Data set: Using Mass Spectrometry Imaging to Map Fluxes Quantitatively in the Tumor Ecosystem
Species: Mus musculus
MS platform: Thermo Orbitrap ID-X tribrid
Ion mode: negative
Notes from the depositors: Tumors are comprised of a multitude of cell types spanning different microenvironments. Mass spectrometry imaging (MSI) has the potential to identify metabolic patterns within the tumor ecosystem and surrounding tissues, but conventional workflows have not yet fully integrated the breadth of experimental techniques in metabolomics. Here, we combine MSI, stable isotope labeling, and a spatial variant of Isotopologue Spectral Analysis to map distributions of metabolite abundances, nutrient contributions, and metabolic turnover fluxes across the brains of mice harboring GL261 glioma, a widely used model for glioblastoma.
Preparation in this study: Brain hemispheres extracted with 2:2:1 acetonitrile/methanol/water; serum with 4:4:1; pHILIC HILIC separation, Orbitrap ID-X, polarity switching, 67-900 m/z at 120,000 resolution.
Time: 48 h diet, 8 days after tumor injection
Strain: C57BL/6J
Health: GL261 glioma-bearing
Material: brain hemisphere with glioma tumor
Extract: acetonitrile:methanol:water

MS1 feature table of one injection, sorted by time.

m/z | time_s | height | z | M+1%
92.022 | 272 | 6.1e3 | - | -
604.034 | 272 | 3.6e3 | 2 | 54
91.040 | 272 | 2.3e3 | - | -
159.030 | 272 | 2.3e3 | - | -
611.043 | 272 | 1.4e3 | - | -
83.025 | 274 | 1.3e4 | - | -
88.040 | 274 | 1.2e4 | - | -
157.123 | 274 | 7.6e3 | - | -
131.046 | 274 | 4.2e3 | - | -
117.929 | 274 | 3.8e3 | - | -
87.045 | 274 | 2.5e3 | - | -
216.099 | 274 | 1.8e3 | - | -
78.919 | 274 | 1.5e3 | - | -
116.050 | 276 | 1.4e4 | 1 | 10
85.030 | 276 | 1.2e4 | - | -
276.932 | 276 | 7.0e3 | - | -
100.986 | 276 | 4.5e3 | - | -
604.036 | 276 | 4.3e3 | 2 | 46
708.685 | 276 | 2.9e3 | - | -
74.025 | 276 | 2.5e3 | - | -
103.042 | 276 | 2.5e3 | - | -
189.077 | 276 | 2.4e3 | - | -
114.020 | 276 | 2.0e3 | - | -
175.072 | 276 | 2.0e3 | - | -
475.842 | 276 | 2.0e3 | - | -
91.024 | 276 | 2.0e3 | - | -
328.963 | 276 | 1.8e3 | - | -
709.015 | 276 | 1.6e3 | - | -
197.958 | 276 | 1.5e3 | - | -
377.048 | 278 | 7.9e3 | - | -
110.036 | 278 | 5.4e3 | - | -
93.019 | 278 | 4.1e3 | - | -
264.060 | 278 | 4.0e3 | - | -
99.020 | 278 | 3.8e3 | - | -
132.929 | 278 | 3.6e3 | - | -
115.040 | 278 | 2.8e3 | - | -
109.041 | 278 | 2.7e3 | - | -
288.084 | 278 | 2.5e3 | - | -
265.057 | 278 | 2.1e3 | - | -
152.996 | 278 | 2.1e3 | - | -
